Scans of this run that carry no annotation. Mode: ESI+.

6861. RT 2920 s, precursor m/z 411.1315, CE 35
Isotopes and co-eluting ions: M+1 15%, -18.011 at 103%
261.0994, 100
393.2525, 25
289.0426, 12
341.1587, 9
346.3960, 9
232.9496, 7
392.2238, 6
303.3718, 6
384.3781, 6
177.0438, 5
326.2424, 5
257.1382, 4

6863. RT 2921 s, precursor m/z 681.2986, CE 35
301.1468, 100
549.1387, 54
648.2872, 15
286.1229, 9
595.0898, 8
463.1440, 5
505.1654, 4
523.2570, 3

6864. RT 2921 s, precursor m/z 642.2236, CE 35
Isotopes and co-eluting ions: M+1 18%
598.2238, 100
434.2772, 46
478.2755, 14
252.1699, 11
416.2273, 7

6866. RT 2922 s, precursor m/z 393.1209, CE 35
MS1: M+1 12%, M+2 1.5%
289.0823, 100
375.1416, 25
271.1083, 25
307.1841, 7
217.0080, 4
243.1551, 4

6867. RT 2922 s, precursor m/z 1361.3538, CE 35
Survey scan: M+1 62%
681.5822, 100
682.3263, 71
680.7291, 30
1331.2085, 28
1162.9109, 17
433.8240, 16
1344.2610, 14
1019.2098, 14

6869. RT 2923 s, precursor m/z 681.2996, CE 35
301.1251, 100
549.1658, 51
648.2897, 22
286.1305, 9
595.0965, 7
463.1932, 6
649.4026, 4
505.2485, 4
523.3104, 4

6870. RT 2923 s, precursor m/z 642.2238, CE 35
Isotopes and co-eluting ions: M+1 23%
598.2524, 100
434.2886, 40
204.0876, 9
496.3932, 7
415.9891, 5
478.3785, 5
452.3309, 4
398.3297, 3
508.1855, 3
341.3040, 3

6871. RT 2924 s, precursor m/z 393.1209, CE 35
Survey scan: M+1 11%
289.1048, 100
271.1188, 25
375.1663, 24
307.2255, 8
217.0650, 5
243.1607, 4
247.1871, 3

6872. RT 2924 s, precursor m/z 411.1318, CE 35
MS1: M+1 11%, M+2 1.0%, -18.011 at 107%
261.1444, 100
393.3576, 22
367.0352, 20
396.3747, 18
365.4442, 12
369.3251, 10
382.9254, 9
378.1868, 9
284.9915, 8
368.0848, 8
234.8779, 8
219.0106, 7
176.9177, 5

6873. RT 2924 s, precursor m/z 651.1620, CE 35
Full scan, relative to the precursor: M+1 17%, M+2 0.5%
271.1327, 100
519.2677, 56
475.2145, 6
433.0529, 5
403.3306, 4

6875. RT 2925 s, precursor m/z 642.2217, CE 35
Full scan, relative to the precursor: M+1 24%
598.2854, 100
434.2983, 52
478.3525, 17
252.1088, 12
416.2615, 7
234.1809, 4
296.2366, 3

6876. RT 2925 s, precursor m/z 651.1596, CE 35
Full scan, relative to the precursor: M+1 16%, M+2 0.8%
271.0992, 100
519.2173, 71
565.2112, 5
475.0702, 5

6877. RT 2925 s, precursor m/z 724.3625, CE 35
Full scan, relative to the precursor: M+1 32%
272.1081, 100
519.9916, 92
271.0808, 83
679.4587, 40
476.4350, 38
706.1504, 28
698.4279, 13
704.5861, 13
714.7672, 11
543.2868, 10
434.1614, 10
691.2303, 6
577.5743, 5
518.8351, 5
692.0223, 5

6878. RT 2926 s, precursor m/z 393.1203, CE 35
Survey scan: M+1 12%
289.0684, 100
271.1617, 23
375.2470, 20
307.2347, 7
217.1235, 5
243.1371, 5
349.0963, 4

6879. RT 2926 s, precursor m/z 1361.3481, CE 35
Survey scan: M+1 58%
681.1593, 100
681.9493, 93
550.0692, 14
1230.2559, 10
682.5548, 9
1294.7590, 8
813.0499, 7
960.5507, 6

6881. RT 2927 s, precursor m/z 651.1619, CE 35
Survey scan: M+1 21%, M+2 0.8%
271.1688, 100
519.2307, 72
433.2014, 5
632.4931, 4
565.0550, 4

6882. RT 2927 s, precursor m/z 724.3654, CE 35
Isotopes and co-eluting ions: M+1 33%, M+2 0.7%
271.1244, 100
520.2742, 70
272.2351, 54
519.3184, 46
679.2944, 35
651.5955, 17
698.8763, 11
692.4534, 11
357.3798, 10
476.2816, 9
406.2896, 8
503.7393, 7
451.3120, 6
706.3448, 6
416.4288, 6
688.4884, 6
581.4050, 6
399.1881, 6
484.5200, 6
690.1145, 5
314.3823, 5
654.2389, 5

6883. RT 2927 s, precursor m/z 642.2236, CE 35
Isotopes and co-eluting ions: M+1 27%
599.1804, 100
434.3450, 18
435.2217, 15
479.3223, 13
611.3193, 6
417.3334, 5
253.0677, 4
416.2514, 4
625.4975, 3
478.3875, 3

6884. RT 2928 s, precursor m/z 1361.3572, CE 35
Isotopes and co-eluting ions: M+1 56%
682.1554, 100
680.9819, 74
549.4589, 14
813.2003, 8
550.1658, 5
814.5103, 5
1344.5244, 4
1061.8888, 4
1023.4215, 4
385.3733, 4

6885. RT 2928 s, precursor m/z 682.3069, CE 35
301.1290, 100
549.1804, 50
302.2251, 27
550.1727, 23
286.1310, 9
649.3111, 9
595.1526, 7
463.0629, 4
505.1578, 4
596.2390, 3

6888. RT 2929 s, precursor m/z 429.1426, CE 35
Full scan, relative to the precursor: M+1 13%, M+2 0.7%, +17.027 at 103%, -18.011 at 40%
400.2394, 100
411.3724, 85
410.0018, 74
402.3658, 67
401.1883, 60
371.4379, 57
374.4220, 41
225.2563, 39
384.4213, 31
414.6789, 31
197.0635, 27
275.8573, 25
302.3207, 25
369.4152, 23
392.8233, 23
412.2587, 23
396.1988, 21
323.2307, 20

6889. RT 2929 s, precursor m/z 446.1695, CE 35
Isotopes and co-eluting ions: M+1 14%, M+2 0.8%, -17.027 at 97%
205.0345, 100
393.0426, 74
247.0705, 72
181.0793, 70
289.1096, 53
375.0342, 18
428.9469, 16
189.0319, 13
411.0878, 12
271.0803, 11
266.0800, 10
248.0404, 8
173.0085, 7
428.1129, 6
418.3183, 5
231.0715, 5
149.0361, 5
153.0021, 5
223.0101, 5
145.0310, 5
193.1658, 5
311.2495, 3

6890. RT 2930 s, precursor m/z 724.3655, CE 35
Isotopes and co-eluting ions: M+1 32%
272.0620, 100
520.1647, 81
271.1293, 62
679.4832, 39
519.2370, 22
692.6965, 22
705.8329, 15
707.7736, 13
246.9464, 9
528.2772, 7
434.2499, 7
592.4819, 5
547.3625, 5
539.8113, 5
664.0340, 5
601.7079, 5
343.0135, 5
691.5195, 5
615.1380, 5

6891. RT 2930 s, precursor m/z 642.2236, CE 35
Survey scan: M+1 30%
598.3212, 100
434.2164, 87
599.1931, 29
478.3173, 21
416.2297, 15
611.3681, 13
625.5632, 11
252.2584, 9
458.5009, 5
613.2286, 5
296.1598, 4

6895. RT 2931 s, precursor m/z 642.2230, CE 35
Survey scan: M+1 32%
599.2179, 100
598.2986, 65
434.2452, 23
253.1592, 11
252.2483, 11
614.9406, 9
493.4452, 6
479.4027, 5
352.3737, 5
611.5032, 5
478.3461, 5
546.2599, 4
583.3963, 4
417.2757, 3

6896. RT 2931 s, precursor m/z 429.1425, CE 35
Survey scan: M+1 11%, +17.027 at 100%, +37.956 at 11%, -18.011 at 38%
411.0675, 100
401.4215, 95
383.3258, 40
400.4353, 35
402.3210, 28
369.2601, 24
399.7629, 24
385.1930, 17
396.9676, 16
371.3625, 16
357.2258, 15
253.0407, 14
324.1906, 13
308.3821, 13
342.6977, 12
368.1298, 11
386.3936, 11
414.1438, 9
415.0639, 8
223.0982, 8
277.2736, 7

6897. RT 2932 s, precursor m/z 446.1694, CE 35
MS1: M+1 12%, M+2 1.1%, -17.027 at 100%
205.0154, 100
180.9733, 74
247.0696, 70
393.0418, 67
289.1602, 51
375.0407, 17
428.2291, 17
428.8875, 15
271.1339, 12
189.0079, 11
266.1065, 11
248.1093, 9
223.0170, 9
418.3653, 7
173.0117, 7
153.0579, 6
231.1895, 4
193.1349, 4
306.9998, 4

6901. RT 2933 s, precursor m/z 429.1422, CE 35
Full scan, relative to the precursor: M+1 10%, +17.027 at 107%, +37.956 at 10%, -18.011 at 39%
410.2693, 100
402.4139, 79
401.4213, 74
400.7209, 61
414.0989, 48
398.4013, 47
413.2426, 44
354.3734, 29
369.1295, 24
331.7196, 19

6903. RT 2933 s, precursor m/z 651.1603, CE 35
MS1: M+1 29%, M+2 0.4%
271.1196, 100
519.1740, 76
520.0995, 25
272.1166, 19
403.2697, 7

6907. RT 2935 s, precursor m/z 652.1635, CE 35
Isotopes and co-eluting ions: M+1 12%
271.0341, 100
519.1583, 78
272.2137, 23
520.1528, 14
475.1768, 8
432.9326, 8
586.9395, 5
481.0214, 3

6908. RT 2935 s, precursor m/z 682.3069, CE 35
301.1587, 100
549.1481, 57
302.2227, 13
550.1581, 12
286.1120, 10
595.0832, 7
649.4044, 7
463.1213, 4
505.1719, 4
433.1975, 3

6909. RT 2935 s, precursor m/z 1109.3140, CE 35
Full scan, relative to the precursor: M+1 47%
685.2017, 100
933.4626, 83

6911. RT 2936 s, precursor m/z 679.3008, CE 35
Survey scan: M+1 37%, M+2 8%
647.3005, 100
522.2823, 29
464.3458, 13
629.3228, 12
490.3022, 11
508.1982, 8
643.3084, 8
611.3525, 5
401.2286, 4
603.3187, 4
661.2000, 4

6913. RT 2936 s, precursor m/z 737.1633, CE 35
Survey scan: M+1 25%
271.0703, 100
519.2145, 66
651.2010, 19
489.2379, 5
433.1551, 4
719.2213, 4
475.1188, 3

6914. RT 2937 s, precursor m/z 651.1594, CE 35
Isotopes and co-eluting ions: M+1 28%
271.0952, 100
519.1570, 59
520.2311, 31
272.1071, 26
565.1175, 6
566.1437, 4
475.2731, 3
433.2528, 3

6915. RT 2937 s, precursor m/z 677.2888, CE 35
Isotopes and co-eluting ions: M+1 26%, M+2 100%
641.1793, 100
644.9908, 100
562.5814, 100
539.3170, 93
659.5435, 93
485.2919, 80
533.2646, 67
649.4246, 67
460.3580, 60
627.5425, 60
253.0022, 54

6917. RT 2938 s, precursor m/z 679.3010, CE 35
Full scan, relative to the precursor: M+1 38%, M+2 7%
647.2949, 100
522.2355, 28
464.3289, 13
629.2794, 12
490.3051, 10
508.1467, 9
643.2960, 7
611.3867, 5
401.3229, 5
603.3970, 4
661.3266, 3

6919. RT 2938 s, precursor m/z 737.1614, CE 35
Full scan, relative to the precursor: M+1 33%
271.1173, 100
519.1678, 60
651.2202, 16
433.1256, 6
489.2517, 5
719.2353, 3

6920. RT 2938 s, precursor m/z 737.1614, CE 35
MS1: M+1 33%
271.0750, 100
519.1523, 66
651.1379, 16
520.2526, 6
272.1890, 6
433.1541, 4
489.2022, 4
719.1509, 4
475.2580, 3

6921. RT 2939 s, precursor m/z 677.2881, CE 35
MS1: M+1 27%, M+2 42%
478.8725, 100
627.3758, 36
649.4158, 34
485.6517, 28
499.1655, 25
605.1426, 25

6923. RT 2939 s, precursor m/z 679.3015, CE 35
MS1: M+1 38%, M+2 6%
647.2946, 100
522.2421, 30
464.3857, 14
629.3389, 12
490.2708, 12
508.1804, 8
643.3040, 8
611.3321, 5
603.3951, 5
401.2729, 5
661.2192, 4

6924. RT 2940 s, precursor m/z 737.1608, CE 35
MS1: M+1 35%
271.1031, 100
519.1411, 61
651.1772, 17
433.1076, 6
489.2820, 5
719.1407, 4

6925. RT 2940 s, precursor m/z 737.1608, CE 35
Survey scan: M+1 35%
271.1190, 100
519.1309, 65
651.1577, 17
520.2039, 5
272.1347, 5
489.2056, 5
433.1046, 4
719.1301, 4
475.1650, 3

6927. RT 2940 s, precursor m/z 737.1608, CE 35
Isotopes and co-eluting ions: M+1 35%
271.0389, 100
272.1063, 86
520.1706, 84
519.3266, 44
652.1611, 29
490.2270, 9
720.2307, 7
476.1855, 5
694.1967, 5
434.1875, 5
489.1458, 5
521.2674, 4
651.2414, 4
273.2042, 3
433.1097, 3

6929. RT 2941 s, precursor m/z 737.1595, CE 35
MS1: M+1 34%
271.0836, 100
519.1839, 66
651.1656, 15
520.2391, 7
272.1027, 6
489.1763, 5
433.1080, 5
719.1135, 4
475.1505, 3

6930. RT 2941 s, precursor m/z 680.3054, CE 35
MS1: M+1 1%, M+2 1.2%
647.2731, 100
522.2259, 30
648.3305, 17
464.2762, 12
629.3127, 11
490.2590, 9
508.1835, 8
643.2997, 8
401.2057, 5
523.2583, 5
611.3386, 5
603.2909, 4
661.2554, 4
619.3476, 3

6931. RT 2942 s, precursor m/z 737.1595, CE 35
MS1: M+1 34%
271.1134, 100
520.1957, 80
272.1311, 78
519.2772, 37
652.0418, 31
490.2659, 10
521.1750, 8
720.1390, 7
694.1521, 6
434.2024, 5
273.1966, 4
653.2197, 4
476.2440, 3

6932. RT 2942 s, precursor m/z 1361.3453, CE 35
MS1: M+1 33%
1228.1882, 100

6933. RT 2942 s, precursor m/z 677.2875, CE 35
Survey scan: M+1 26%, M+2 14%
287.4226, 100
631.2030, 93
373.3445, 72

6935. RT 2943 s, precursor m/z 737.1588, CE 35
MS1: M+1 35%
271.1032, 100
520.1709, 88
272.1023, 82
519.1624, 32
652.2847, 19
521.1952, 14
651.6660, 11
490.2198, 8
720.2264, 8
273.1899, 7
694.1068, 5
434.2514, 4
653.2971, 4
433.2687, 4
476.2471, 4
489.2581, 4

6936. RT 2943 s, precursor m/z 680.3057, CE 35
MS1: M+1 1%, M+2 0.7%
647.2820, 100
648.3044, 71
522.2568, 36
523.2823, 19
464.3019, 14
629.2794, 11
490.2225, 10
508.1170, 8
630.2681, 8
643.2239, 8
465.3972, 6
491.3012, 6
401.2995, 5
644.2413, 5
661.3753, 5
509.2614, 4
611.3416, 4
603.2748, 3
612.3981, 3

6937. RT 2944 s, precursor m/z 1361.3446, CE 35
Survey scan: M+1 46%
1228.6741, 100
1299.1245, 100
1210.1112, 92
1159.6174, 77
874.6880, 62

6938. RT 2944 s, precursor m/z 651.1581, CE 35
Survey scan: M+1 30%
521.2313, 100
271.1057, 94
272.1478, 73
520.2952, 44
635.4208, 20
349.3859, 18
638.2288, 15
519.1849, 13
273.2064, 12
608.4547, 11
609.3357, 9
335.2214, 7
412.0642, 6
566.9717, 5

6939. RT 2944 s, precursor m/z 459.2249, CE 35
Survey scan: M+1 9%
211.0399, 100
193.0620, 37
441.0984, 31
175.1444, 28
423.1268, 23
135.0591, 14
132.9989, 3

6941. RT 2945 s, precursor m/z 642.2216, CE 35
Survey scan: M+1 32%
598.1882, 100
434.2120, 51
252.0628, 15
478.2795, 12
416.2340, 4
296.0790, 3
234.1438, 3

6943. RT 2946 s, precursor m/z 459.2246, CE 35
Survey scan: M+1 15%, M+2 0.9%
211.1549, 100
193.0309, 36
175.1368, 22
441.0202, 22
423.2327, 18
135.0907, 14
230.8770, 4
132.9702, 3

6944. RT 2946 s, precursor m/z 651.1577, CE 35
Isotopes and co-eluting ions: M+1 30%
271.0231, 100
521.2471, 81
272.1981, 72
520.2537, 61
273.1617, 49
496.3649, 7
609.4546, 7
519.4059, 7
567.2699, 5
502.5145, 5
477.4418, 5
511.3072, 5
634.1905, 4
434.3775, 4
490.4580, 4
379.2046, 4
617.7620, 3

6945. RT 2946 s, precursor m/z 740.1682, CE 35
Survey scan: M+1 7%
271.0793, 100
521.1407, 77
272.0961, 70
273.0978, 48
520.1649, 35
653.1785, 29
519.1928, 26
522.1483, 15
491.2132, 8
721.1566, 8
654.2658, 6
274.1517, 6
652.1719, 6
695.2062, 6
433.1635, 3
435.2483, 3
490.2256, 3
434.2944, 3
489.2197, 3

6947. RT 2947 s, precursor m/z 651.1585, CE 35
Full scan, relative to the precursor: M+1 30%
271.0616, 100
519.1730, 63
565.2551, 6
433.1952, 5
475.1293, 3

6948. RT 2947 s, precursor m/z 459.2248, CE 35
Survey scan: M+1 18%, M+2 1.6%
211.1245, 100
193.0499, 35
175.0454, 21
441.2184, 17
423.2620, 16
135.0661, 14
230.9448, 3

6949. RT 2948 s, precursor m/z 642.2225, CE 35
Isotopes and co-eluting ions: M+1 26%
598.2175, 100
434.3962, 36
252.0207, 17
478.2047, 15
270.0500, 8
513.1635, 7
462.0317, 7
430.9618, 6
587.6810, 6

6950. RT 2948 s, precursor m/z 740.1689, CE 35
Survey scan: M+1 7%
271.1366, 100
521.2055, 90
272.1042, 68
273.1086, 54
520.2020, 36
653.1891, 27
519.1891, 25
522.1471, 9
721.0676, 8
491.2266, 7
652.3857, 7
695.2797, 5
654.1614, 4
435.2371, 4
490.2165, 4
477.1913, 3

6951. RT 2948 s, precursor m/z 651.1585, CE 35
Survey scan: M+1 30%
521.2917, 100
271.1963, 80
272.1426, 68
273.1126, 43
520.5391, 36
477.2036, 16
518.8709, 12
434.5109, 12
635.2664, 11
563.3511, 6
519.5409, 4
435.4847, 4
490.3243, 3
469.2964, 3

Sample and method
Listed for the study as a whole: Petroselinum crispum, blank sample
Instrument: LTQ-FT (Thermo Fisher Scientific)
Run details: cultivar: Paramount; tissue: shoot; organism: Petroselinum crispum
Study: LC-MS analysis of parsley
